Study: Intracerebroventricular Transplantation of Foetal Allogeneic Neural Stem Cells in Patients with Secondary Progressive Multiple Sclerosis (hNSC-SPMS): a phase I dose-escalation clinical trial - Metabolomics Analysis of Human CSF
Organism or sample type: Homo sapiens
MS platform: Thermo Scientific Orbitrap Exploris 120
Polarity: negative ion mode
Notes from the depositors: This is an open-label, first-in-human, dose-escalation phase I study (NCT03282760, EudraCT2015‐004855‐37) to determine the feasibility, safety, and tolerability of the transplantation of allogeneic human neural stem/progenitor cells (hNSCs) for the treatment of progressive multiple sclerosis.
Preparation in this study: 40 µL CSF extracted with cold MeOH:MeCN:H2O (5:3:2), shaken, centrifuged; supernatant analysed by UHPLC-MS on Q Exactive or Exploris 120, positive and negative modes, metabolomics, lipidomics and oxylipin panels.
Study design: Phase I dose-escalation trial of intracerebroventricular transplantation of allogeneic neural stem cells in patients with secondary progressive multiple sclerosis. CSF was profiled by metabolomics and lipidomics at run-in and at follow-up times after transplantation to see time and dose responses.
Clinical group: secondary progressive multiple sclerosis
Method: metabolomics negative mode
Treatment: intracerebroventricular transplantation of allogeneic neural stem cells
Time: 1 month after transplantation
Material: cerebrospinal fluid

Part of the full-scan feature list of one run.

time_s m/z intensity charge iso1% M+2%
188 411.170 7.2e4 - - -
188 72.993 6.6e4 - - -
188 311.296 2.9e5 1 24 -
188 536.381 2.4e5 - - -
188 419.151 1.2e5 - - -
188 869.186 8.0e4 - - -
188 429.213 7.6e4 - - -
188 595.102 1.0e6 1 41 34
188 631.078 8.3e5 1 50 58
188 136.863 2.6e5 - - -
188 658.097 1.5e5 1 55 -
188 717.357 1.3e5 1 71 -
188 159.066 7.9e4 - - -
188 144.923 7.6e4 - - -
189 351.221 1.0e6 1 15 -
189 511.358 7.8e5 1 31 -
189 417.341 7.1e5 1 20 -
189 511.473 6.6e5 1 33 -
189 729.626 4.3e5 1 67 -
189 301.238 3.3e5 1 19 -
189 561.438 2.2e5 1 56 -
189 495.318 1.6e5 - - -
189 377.299 1.6e5 - - -
189 872.145 1.2e5 - - -
189 721.128 1.0e5 1 68 -
189 441.263 9.5e4 - - -
189 115.921 7.0e4 - - -
189 291.210 1.2e5 - - -
189 323.220 9.9e4 - - -
189 613.560 9.7e4 - - -
189 349.055 8.4e4 - - -
189 130.957 7.3e4 - - -
189 791.375 3.1e5 1 59 28
189 337.236 2.2e5 1 31 -
189 881.083 1.5e5 1 52 57
189 161.914 1.4e5 - - -
189 537.383 9.3e4 - - -
189 917.060 9.0e4 1 55 -
189 569.329 7.8e4 - - -
189 734.096 8.3e5 1 55 45
189 789.035 6.8e5 1 65 48
189 927.340 3.2e5 1 68 45
189 129.019 6.8e4 - - -
190 731.121 9.0e5 1 58 34
190 717.105 7.8e5 1 61 35
190 126.905 6.6e5 - - -
190 94.981 1.4e5 - - -
190 955.121 1.4e5 1 49 -
190 584.137 1.3e5 - - -
190 954.123 1.2e5 - - -
190 241.072 9.2e4 - - -
190 451.292 7.5e4 - - -
190 242.176 3.4e5 - - -
190 140.986 1.0e5 - - -
190 266.151 7.5e4 - - -
190 128.035 7.5e4 - - -
190 867.187 9.8e4 - - -
190 221.067 6.7e4 - - -
191 953.122 1.4e5 - - -
191 425.185 1.3e5 - - -
191 163.040 9.5e4 - - -
191 227.202 7.1e4 - - -
191 581.140 1.3e6 1 39 22
191 445.085 1.3e6 1 31 21
191 893.156 1.2e6 - - -
191 894.157 1.1e6 1 72 39
191 929.133 1.0e6 1 86 97
191 519.391 6.6e5 - - -
191 534.409 4.9e5 - - -
191 598.131 4.2e5 1 44 -
191 351.203 3.6e5 - - -
191 956.152 2.1e5 1 78 -
191 806.105 1.3e5 - - -
191 309.174 1.2e5 - - -
191 804.161 1.2e5 1 60 -
191 943.184 7.9e4 - - -
191 817.158 1.5e5 - - -
191 342.178 1.0e5 - - -
191 871.144 9.8e4 - - -
191 872.145 9.3e4 - - -
191 517.152 8.8e4 - - -
191 579.358 8.1e4 - - -
191 375.025 7.2e4 - - -
191 161.046 2.0e5 - - -
191 366.222 1.2e5 - - -
191 874.143 6.5e4 - - -
192 745.118 6.0e5 1 53 35
192 595.102 4.1e5 1 53 -
192 343.171 2.5e5 - - -
192 524.112 2.0e5 - - -
192 91.022 1.7e5 - - -
192 593.373 1.6e5 - - -
192 778.560 1.3e5 - - -
192 377.236 8.1e4 - - -
192 806.134 7.7e4 - - -
192 727.108 7.5e4 - - -
192 341.174 6.1e5 - - -
192 305.197 5.4e5 1 15 -
192 99.926 4.6e5 - - -
192 781.094 2.9e5 1 75 96
192 611.544 2.9e5 1 44 -
192 275.054 2.3e5 - - -
192 312.172 2.1e5 - - -
192 655.069 2.0e5 1 52 44
192 785.091 1.3e5 - - -
192 818.159 1.2e5 1 78 -
192 808.114 1.0e5 1 62 -
192 83.025 9.2e4 - - -
192 71.014 8.3e4 - - -
192 179.035 7.6e4 - - -
192 701.513 6.8e4 - - -
192 389.077 6.7e4 - - -
192 653.089 6.5e4 - - -
192 375.042 1.6e5 - - -
192 158.912 9.0e4 - - -
192 372.066 8.9e4 - - -
192 301.023 8.3e4 - - -
192 240.077 6.8e4 - - -
192 670.121 6.6e4 - - -
192 631.078 8.5e5 1 48 54
192 655.123 3.5e5 1 63 37
192 641.107 2.4e5 1 60 -
192 136.863 1.9e5 - - -
192 658.097 8.0e4 - - -
192 740.524 6.5e4 - - -
193 818.592 1.8e5 - - -
193 635.073 1.4e5 - - -
193 687.113 1.2e5 1 42 -
193 876.506 1.1e5 - - -
193 535.402 9.8e4 - - -
193 949.140 7.3e4 - - -
193 857.093 3.3e5 1 68 84
193 525.112 8.3e4 - - -
193 269.249 6.5e4 - - -
193 671.154 1.3e6 1 48 40
193 685.116 3.2e5 - - -
193 812.142 1.6e5 - - -
193 926.522 8.9e4 - - -
194 132.900 2.8e5 - - -
194 137.892 2.2e5 - - -
194 261.985 9.5e4 - - -
194 98.949 6.6e4 - - -
194 135.895 6.5e5 - - -
194 613.541 2.5e5 - - -
194 716.523 1.9e5 - - -
194 748.529 1.8e5 1 68 -
194 639.557 1.6e5 - - -
194 742.539 1.2e5 - - -
194 569.329 8.5e4 - - -
195 400.307 8.1e5 1 20 -
195 766.539 6.1e5 - - -
195 455.232 3.0e5 - - -
195 792.554 3.0e5 1 59 -
195 429.213 2.9e5 - - -
195 587.339 1.8e5 1 39 55
195 702.166 1.3e5 - - -
195 657.138 9.7e5 1 51 36
195 525.076 7.1e5 1 23 -
195 377.004 6.7e5 1 26 21
195 567.088 4.2e5 1 41 -
195 509.064 3.2e5 1 41 -
195 539.094 1.7e5 - - -
195 701.164 1.6e5 - - -
195 304.964 1.5e5 - - -
195 727.074 1.5e5 - - -
195 725.125 1.3e5 - - -
195 677.550 1.1e5 - - -
195 734.095 1.5e6 1 50 40
195 118.016 1.1e5 - - -
195 146.912 1.1e5 - - -
195 789.035 1.2e6 1 57 52
195 717.105 5.4e5 1 60 -
195 731.121 1.8e5 1 70 -
195 705.097 1.1e5 - - -
195 343.171 9.8e4 - - -
196 583.256 2.3e5 - - -
196 743.193 1.3e5 - - -
196 376.279 1.2e5 - - -
196 160.038 8.3e4 - - -
196 366.268 3.1e5 - - -
197 857.093 6.9e5 1 68 93
197 821.117 2.5e5 1 75 70
197 149.010 9.4e5 - - -
197 639.128 8.7e5 1 61 -
197 801.108 7.9e5 1 73 -
197 92.021 2.7e5 - - -
197 636.128 1.7e5 - - -
197 797.166 1.2e5 - - -
197 897.154 3.9e5 - - -
197 74.990 2.3e5 - - -
198 956.152 5.1e5 1 80 50
198 159.939 1.2e6 1 13 -
198 126.965 7.4e5 - - -
198 100.934 5.0e5 - - -
198 99.926 4.7e5 - - -
198 359.084 4.0e5 - - -
198 301.041 2.6e5 - - -
198 317.055 2.1e5 - - -
198 898.152 2.1e5 - - -
198 317.072 1.3e6 - - -
